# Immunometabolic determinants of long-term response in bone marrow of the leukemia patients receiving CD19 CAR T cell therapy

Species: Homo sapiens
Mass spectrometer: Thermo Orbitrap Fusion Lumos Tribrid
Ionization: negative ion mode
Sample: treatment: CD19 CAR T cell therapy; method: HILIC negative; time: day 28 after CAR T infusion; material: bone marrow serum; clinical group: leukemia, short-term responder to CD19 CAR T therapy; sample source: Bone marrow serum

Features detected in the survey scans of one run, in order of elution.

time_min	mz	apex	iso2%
3.06	221.155	1.0e6	-
3.06	235.121	3.2e5	-
3.06	223.028	2.5e5	-
3.06	155.071	1.1e5	-
3.07	352.213	2.2e5	-
3.07	306.044	1.1e5	-
3.12	294.083	1.0e5	-
3.13	165.056	1.1e6	-
3.14	83.014	1.0e5	-
3.14	147.045	1.0e5	-
3.15	195.139	7.5e4	-
3.16	119.050	1.1e5	-
3.16	171.052	1.0e5	-
3.19	210.077	7.3e4	-
3.21	415.115	1.8e5	-
3.23	351.218	7.9e4	-
3.25	417.323	7.9e4	-
3.28	742.540	8.7e4	-
3.31	145.051	1.4e5	-
3.31	111.031	7.4e4	-
3.32	269.984	2.2e5	-
3.34	93.009	1.2e5	-
3.34	96.020	1.2e5	-
3.37	138.056	4.8e5	-
3.37	149.024	3.3e5	-
3.37	182.046	9.3e4	-
3.37	523.219	8.2e4	-
3.40	279.072	1.8e5	-
3.40	268.112	1.6e5	-
3.42	173.009	4.5e5	-
3.42	178.297	1.6e5	-
3.42	790.560	8.2e4	-
3.43	207.087	3.0e5	-
3.43	107.050	1.5e5	-
3.44	142.999	4.4e5	-
3.44	111.009	3.1e5	-
3.44	317.099	8.0e4	-
3.44	788.546	7.9e4	-
3.44	325.083	7.6e4	-
3.45	257.078	1.2e6	-
3.45	87.045	6.5e5	-
3.45	305.013	2.8e5	-
3.45	293.052	1.8e5	-
3.45	255.114	1.6e5	-
3.46	277.020	2.4e5	-
3.46	361.089	1.7e5	-
3.46	281.089	1.6e5	-
3.46	365.197	9.5e4	-
3.46	498.290	9.3e4	-
3.46	309.083	9.1e4	-
3.46	149.945	8.9e4	-
3.47	99.009	6.5e5	-
3.47	102.010	1.7e5	-
3.47	215.129	1.0e5	-
3.50	236.005	9.9e4	-
3.51	228.993	3.2e5	-
3.51	225.077	1.4e5	-
3.52	296.062	1.4e5	-
3.52	323.125	9.5e4	-
3.52	284.083	9.4e4	-
3.53	226.996	1.0e6	-
3.53	295.031	7.7e5	-
3.53	254.015	5.0e5	-
3.54	407.281	3.3e5	-
3.54	738.510	8.8e4	-
3.55	99.009	6.1e5	-
3.58	178.994	1.2e5	-
3.59	341.110	9.0e4	-
3.60	160.911	1.0e5	-
3.61	225.113	8.1e4	-
3.62	160.936	5.7e5	-
3.62	147.947	1.7e5	-
3.62	160.040	1.3e5	-
3.63	167.035	1.3e5	-
3.63	246.075	1.2e5	-
3.63	158.947	1.0e5	-
3.64	113.024	1.0e6	-
3.64	85.029	4.1e5	-
3.64	137.036	1.3e5	-
3.66	605.407	2.4e5	-
3.66	552.332	7.4e4	-
3.67	740.524	7.7e4	-
3.68	124.040	3.7e5	-
3.68	134.047	3.1e5	-
3.68	263.950	1.4e5	-
3.68	408.284	8.1e4	-
3.69	116.931	2.4e5	-
3.69	132.868	7.9e4	-
3.70	280.622	1.2e5	-
3.71	168.034	8.0e4	-
3.71	267.072	1.8e5	-
3.71	103.957	8.6e4	-
3.73	199.038	1.7e5	-
3.73	161.936	7.4e4	-
3.75	85.029	4.1e5	-
3.76	113.024	9.5e5	-
3.77	163.061	3.6e5	-
3.77	281.124	1.4e5	-
3.77	201.035	7.3e4	-
3.78	245.013	6.3e5	-
3.78	158.945	2.3e5	-
3.79	223.082	2.0e5	-
3.79	190.051	1.1e5	-
3.79	258.044	1.0e5	-
3.79	432.954	8.6e4	-
3.81	433.237	7.5e4	-
3.82	98.025	2.5e5	-
3.83	133.051	2.7e5	-
3.83	199.059	1.5e5	-
3.83	123.087	1.5e5	-
3.83	409.236	1.2e5	-
3.84	281.051	6.6e5	-
3.84	213.017	5.9e5	-
3.84	331.984	3.6e5	-
3.84	200.129	1.6e5	-
3.84	189.113	1.6e5	-
3.84	240.036	1.6e5	-
3.84	290.969	1.1e5	-
3.84	78.959	8.9e4	-
3.84	313.175	7.8e4	-
3.85	191.020	9.9e5	-
3.85	622.337	3.6e5	-
3.85	116.932	2.1e5	-
3.85	599.341	1.6e5	-
3.87	215.014	2.2e5	-
3.87	121.078	9.1e4	-
3.87	216.854	7.3e4	-
3.88	157.012	8.0e4	-
3.89	166.994	7.6e4	-
3.90	215.002	2.1e5	-
3.90	125.900	7.6e4	-
3.91	291.989	1.5e5	-
3.91	299.149	9.0e4	-
3.92	598.337	5.4e5	-
3.92	626.369	1.6e5	-
3.92	624.352	1.5e5	-
3.92	435.252	8.6e4	-
3.93	623.341	1.2e5	-
3.93	118.015	7.5e4	-
3.94	259.999	1.9e5	-
3.94	592.395	1.0e5	-
3.94	165.077	9.9e4	-
3.94	212.002	9.7e4	-
3.94	192.023	7.8e4	-
3.94	288.019	7.7e4	-
3.95	129.019	9.9e5	-
3.95	222.114	1.0e5	-
3.96	295.103	2.5e5	-
3.98	134.895	5.3e5	-
3.98	591.391	2.3e5	-
3.98	474.965	1.3e5	-
3.98	75.010	8.3e4	-
4.00	286.015	2.2e5	-
4.01	194.906	3.3e5	-
4.01	179.035	2.9e5	-
4.06	71.050	8.8e4	-
4.07	239.060	3.4e5	-
4.07	160.937	2.3e5	-
4.07	140.986	8.0e4	-
4.08	366.154	1.7e5	-
4.09	361.125	8.3e5	-
4.09	349.089	1.5e5	-
4.10	178.296	1.2e5	-
4.10	114.990	7.5e4	-
4.12	136.892	2.0e5	-
4.12	362.129	1.6e5	-
4.12	227.054	1.1e5	-
4.17	88.004	9.1e4	-
4.18	181.072	9.0e5	-
4.18	140.035	2.2e5	-
4.18	304.087	1.7e5	-
4.18	122.025	1.2e5	-
4.19	122.976	1.1e6	-
4.19	359.110	1.0e5	-
4.19	209.067	9.3e4	-
4.20	121.051	7.7e5	-
4.20	110.025	6.4e5	-
4.20	200.056	4.5e5	-
4.20	152.035	2.7e5	-
4.20	307.061	2.4e5	-
4.20	160.937	2.1e5	-
4.20	313.165	1.7e5	-
4.20	487.132	1.5e5	-
4.20	112.999	8.7e4	-
4.20	423.105	7.4e4	-
4.21	325.066	3.5e5	-
4.21	82.030	1.7e5	-
4.21	211.977	1.2e5	-
4.22	113.049	3.0e5	-
4.22	87.015	9.9e4	-
4.23	303.083	1.2e6	-
4.23	328.079	1.2e5	-
4.24	537.246	2.0e5	-
4.24	160.937	1.6e5	-
4.24	94.030	9.1e4	-
4.24	124.972	7.8e4	-
4.25	357.055	1.2e6	-
4.25	111.020	5.9e5	-
4.25	353.060	3.6e5	-
4.25	412.022	2.4e5	-
4.25	243.077	2.3e5	-
4.25	244.060	1.9e5	-
4.25	342.988	9.6e4	-
4.25	317.063	9.3e4	-
4.25	379.101	2.7e5	-
4.25	178.297	1.1e5	-
4.26	261.025	1.5e5	-
4.26	112.058	1.3e5	-
4.26	114.056	8.8e4	-
4.26	153.031	7.3e4	-
4.27	333.083	3.1e5	-
4.27	160.937	1.7e5	-
4.28	448.137	8.7e4	-
4.28	84.009	8.2e4	-
4.28	174.041	7.9e4	-
4.29	360.998	2.4e5	-
4.29	243.069	1.8e5	-
4.29	331.089	1.7e5	-
4.29	331.102	1.1e5	-
4.31	178.296	1.1e5	-
4.32	280.067	1.6e5	-
4.32	314.123	7.6e4	-
4.33	305.099	3.7e5	-
4.33	257.078	2.3e5	-
4.34	223.047	3.3e5	-
4.35	127.051	1.2e5	-
4.35	155.046	1.0e5	-
4.35	87.015	1.0e5	-
4.36	213.113	1.5e5	-
4.36	283.052	1.4e5	-
4.37	245.029	5.0e5	-
4.37	308.074	2.3e5	-
4.37	630.365	1.4e5	-
4.37	144.967	9.8e4	-
4.37	654.365	8.7e4	-
4.38	313.120	3.1e5	-
4.38	284.089	2.4e5	-
4.38	135.037	1.9e5	-
4.38	303.991	8.6e4	-
4.38	355.027	7.3e4	-
4.39	135.034	4.3e5	-
4.39	149.028	8.0e4	-
4.40	327.180	1.6e5	-
4.40	217.034	1.3e5	-
4.42	92.025	6.7e5	-
4.42	136.028	3.1e5	-
4.42	242.997	1.1e5	-
4.42	135.039	9.7e4	-
4.44	234.957	1.1e5	-
4.45	253.108	1.2e6	-
4.45	194.906	2.2e5	-
4.45	325.202	9.1e4	-
4.45	226.927	7.7e4	-
4.46	205.071	4.2e5	-
4.46	199.007	8.7e4	-
4.47	314.065	9.1e4	-
4.47	175.098	7.3e4	-
4.48	266.060	1.7e5	-
4.48	257.947	9.8e4	-
4.48	211.047	7.3e4	-
4.53	403.174	1.0e5	-
4.54	146.908	7.6e4	-
4.55	253.093	2.5e5	-
4.55	251.129	2.4e5	-
4.55	186.934	8.0e4	-
4.56	193.072	1.0e5	-
4.56	270.977	1.0e5	-
4.57	178.296	1.8e5	-
4.57	233.067	1.1e5	-
4.59	142.944	9.7e4	-
4.61	307.005	1.0e5	-
4.62	128.035	1.4e5	-
4.62	256.094	1.0e5	-
4.66	171.986	1.7e5	-
4.67	608.357	7.2e5	-
4.67	630.342	2.2e5	-
4.67	256.969	1.9e5	-
4.67	198.010	1.4e5	-
4.68	125.900	9.1e4	-
4.69	232.029	3.8e5	-
4.70	315.127	3.9e5	-
4.70	290.969	1.1e5	-
4.70	253.974	1.0e5	-
4.70	596.358	8.9e4	-
4.71	607.346	5.4e5	-
4.71	263.950	1.2e5	-
4.71	102.020	1.2e5	-
4.71	88.014	7.5e4	-
4.72	610.373	7.0e5	-
4.72	161.036	1.2e5	-
4.72	115.015	1.0e5	-
4.72	356.172	8.7e4	-
4.73	209.045	2.0e5	-
4.73	212.981	1.4e5	-
4.73	225.044	1.1e5	-
4.73	380.208	1.0e5	-
4.74	264.072	1.5e5	-
4.74	201.026	1.2e5	-
4.75	275.023	3.3e5	-
4.75	147.066	2.3e5	-
4.75	158.021	9.6e4	-
4.76	169.012	4.3e5	-
4.76	585.353	1.2e5	-
4.77	632.357	7.4e4	-
4.78	165.077	5.0e5	-
4.78	237.109	1.7e5	-
4.79	178.296	1.2e5	-
4.81	583.257	7.7e4	-
4.82	194.046	1.4e5	-
4.82	285.207	8.0e4	-
4.83	132.868	8.5e4	-
4.85	201.113	2.0e5	-
4.85	251.078	8.5e4	-
4.86	147.947	1.8e5	-
4.86	83.025	1.1e5	-
4.86	170.997	9.5e4	-
4.86	192.067	7.7e4	-
4.87	160.936	2.3e5	-
4.87	581.322	1.9e5	-
4.87	243.180	1.3e5	-
4.87	577.376	9.7e4	-
4.87	194.906	7.4e4	-
4.88	177.023	6.0e5	-
4.88	530.302	2.3e5	-
4.88	554.304	1.7e5	-
4.88	612.262	1.0e5	-
4.88	103.957	9.5e4	-
4.88	171.052	7.9e4	-
4.89	265.075	2.5e5	-
4.90	179.038	3.2e5	-
4.90	284.083	9.4e4	-
4.91	626.347	1.0e5	-
4.92	178.298	1.8e5	-
4.92	532.300	9.9e4	-
4.92	173.118	8.1e4	-
4.93	173.082	9.0e4	-
4.93	149.945	9.0e4	-
4.94	112.988	3.4e5	-
4.94	219.077	1.4e5	-
4.94	531.306	7.4e4	-
4.95	583.382	5.0e5	-
4.95	506.325	4.9e5	-
4.95	159.030	1.2e5	-
4.95	558.328	9.5e4	-
4.95	269.082	8.7e4	-
4.96	602.347	4.6e5	-
4.96	508.341	4.5e5	-
4.96	273.008	2.6e5	-
4.96	223.082	2.5e5	-
4.96	291.033	2.0e5	-
4.96	159.056	1.5e5	-
4.96	525.282	1.0e5	-
4.96	538.352	8.9e4	-
4.96	214.145	7.8e4	-
4.96	464.315	7.4e4	-
4.97	568.363	2.0e5	-
4.97	194.989	1.1e5	-
4.98	436.284	9.6e4	-
4.98	142.020	9.2e4	-
4.99	581.366	5.9e5	-
4.99	557.321	3.0e5	-
4.99	112.989	2.7e5	-
4.99	603.351	1.8e5	-
4.99	636.351	1.3e5	-
4.99	660.351	8.0e4	-
4.99	283.109	7.9e4	-
5.00	505.314	3.9e5	-
5.00	197.032	2.6e5	-
5.00	498.290	2.4e5	-
5.00	178.296	1.9e5	-
5.00	604.362	1.7e5	-
5.00	507.329	1.5e5	-
5.00	263.940	1.3e5	-
5.00	156.991	8.6e4	-
5.02	120.020	1.8e5	-
5.06	524.279	3.2e5	-
5.06	622.374	2.8e5	-
5.06	407.169	1.2e5	-
5.06	528.310	1.1e5	-
5.06	624.388	1.1e5	-
5.07	598.374	4.9e5	-
5.07	185.043	2.4e5	-
5.07	600.332	1.5e5	-
5.07	626.405	9.2e4	-
5.08	154.099	2.3e5	-
5.09	178.296	1.7e5	-
5.10	229.070	8.4e4	-
5.11	599.377	1.6e5	-
5.14	110.036	7.6e4	-
5.15	164.058	3.4e5	-
5.15	183.052	3.0e5	-
5.15	342.968	8.5e4	-
5.20	341.966	4.4e5	-
5.20	482.316	1.4e5	-
5.21	279.614	2.5e5	-
5.23	106.041	7.0e5	-
5.23	509.289	1.5e5	-
5.24	95.025	7.8e5	-
5.24	552.331	2.8e5	-
5.24	787.598	2.0e5	-
